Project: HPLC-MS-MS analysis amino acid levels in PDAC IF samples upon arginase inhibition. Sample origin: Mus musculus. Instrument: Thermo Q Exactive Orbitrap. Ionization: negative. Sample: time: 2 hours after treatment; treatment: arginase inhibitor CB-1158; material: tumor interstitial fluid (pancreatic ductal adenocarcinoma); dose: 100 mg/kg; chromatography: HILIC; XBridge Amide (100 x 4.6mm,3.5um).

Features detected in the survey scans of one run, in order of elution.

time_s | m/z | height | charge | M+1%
543 | 107.0390 | 2.2e5 | - | -
543 | 334.1749 | 2.0e5 | - | -
543 | 284.1475 | 1.6e5 | - | -
543 | 329.0305 | 1.6e5 | - | -
543 | 322.0448 | 1.5e5 | - | -
543 | 473.1628 | 1.2e5 | - | -
543 | 326.1110 | 1.0e5 | - | -
543 | 487.1782 | 8.6e4 | - | -
543 | 288.1549 | 8.3e4 | - | -
543 | 106.0395 | 8.0e4 | - | -
543 | 172.9579 | 7.7e4 | - | -
543 | 148.0615 | 7.5e4 | - | -
543 | 210.0284 | 7.5e4 | - | -
543 | 110.0460 | 6.4e4 | - | -
543 | 175.0735 | 5.4e4 | - | -
543 | 269.1368 | 5.4e4 | - | -
543 | 175.0855 | 5.2e4 | - | -
543 | 90.0307 | 5.1e4 | - | -
543 | 104.0064 | 4.2e4 | - | -
543 | 274.0445 | 4.0e4 | - | -
543 | 104.0638 | 3.8e4 | - | -
544 | 162.0701 | 7.3e5 | - | -
544 | 446.1517 | 6.6e5 | - | -
544 | 450.1588 | 4.5e5 | - | -
544 | 431.1409 | 4.4e5 | - | -
544 | 168.0779 | 3.9e5 | - | -
544 | 131.0906 | 3.0e5 | - | -
544 | 162.0765 | 2.8e5 | - | -
544 | 496.1783 | 2.1e5 | - | -
544 | 300.0492 | 1.9e5 | - | -
544 | 155.0594 | 1.6e5 | - | -
544 | 322.1039 | 1.5e5 | - | -
544 | 137.0358 | 1.3e5 | - | -
544 | 347.0402 | 1.2e5 | - | -
544 | 253.0376 | 1.0e5 | - | -
544 | 75.0129 | 8.0e4 | - | -
544 | 263.0663 | 7.7e4 | - | -
544 | 227.1037 | 7.4e4 | - | -
544 | 118.0802 | 7.2e4 | - | -
544 | 154.1133 | 4.8e4 | - | -
544 | 359.0856 | 4.7e4 | - | -
544 | 255.0352 | 4.3e4 | - | -
544 | 154.0104 | 3.9e4 | - | -
544 | 392.1569 | 3.5e4 | - | -
545 | 96.9599 | 6.2e5 | - | -
545 | 221.0665 | 3.8e5 | 1 | 7
545 | 89.0471 | 2.8e5 | - | -
545 | 134.0472 | 2.7e5 | - | -
545 | 229.0229 | 2.4e5 | - | -
545 | 135.0313 | 2.0e5 | - | -
545 | 268.9832 | 1.7e5 | - | -
545 | 281.0876 | 1.6e5 | - | -
545 | 387.1145 | 1.6e5 | - | -
545 | 279.0802 | 1.2e5 | - | -
545 | 266.9677 | 1.1e5 | - | -
545 | 232.0228 | 1.1e5 | - | -
545 | 251.0409 | 1.0e5 | - | -
545 | 247.0337 | 1.0e5 | - | -
545 | 233.0302 | 1.0e5 | - | -
545 | 263.0770 | 8.2e4 | - | -
545 | 307.0929 | 6.2e4 | - | -
545 | 180.0378 | 5.8e4 | - | -
545 | 444.0337 | 5.6e4 | - | -
545 | 138.0934 | 4.8e4 | - | -
547 | 261.0504 | 4.2e5 | - | -
547 | 206.0193 | 4.2e5 | - | -
547 | 375.0595 | 3.6e5 | - | -
547 | 252.0392 | 3.3e5 | - | -
547 | 221.0306 | 2.0e5 | - | -
547 | 265.0748 | 1.9e5 | - | -
547 | 272.0653 | 1.5e5 | - | -
547 | 89.0360 | 1.3e5 | - | -
547 | 360.9849 | 1.1e5 | - | -
547 | 326.9891 | 1.1e5 | - | -
547 | 120.0166 | 9.8e4 | - | -
547 | 421.0058 | 7.3e4 | - | -
547 | 196.9942 | 6.2e4 | - | -
547 | 319.0436 | 5.8e4 | - | -
547 | 267.9630 | 5.1e4 | - | -
547 | 83.0142 | 5.1e4 | - | -
547 | 299.9894 | 4.5e4 | - | -
547 | 326.9997 | 4.4e4 | - | -
547 | 166.9838 | 4.4e4 | - | -
547 | 377.0571 | 4.2e4 | - | -
547 | 197.0487 | 4.0e4 | - | -
547 | 350.0163 | 3.8e4 | - | -
547 | 155.0831 | 2.9e4 | - | -
548 | 499.1072 | 1.6e5 | - | -
548 | 439.0863 | 1.4e5 | - | -
548 | 89.0438 | 1.3e5 | - | -
548 | 473.0361 | 1.0e5 | - | -
548 | 216.0279 | 6.9e4 | - | -
548 | 364.9456 | 6.8e4 | - | -
548 | 366.9607 | 5.6e4 | - | -
548 | 268.9470 | 4.9e4 | - | -
548 | 485.0914 | 4.8e4 | - | -
548 | 397.9668 | 4.6e4 | - | -
548 | 157.1972 | 4.6e4 | - | -
548 | 289.9950 | 4.6e4 | - | -
548 | 404.9167 | 4.2e4 | - | -
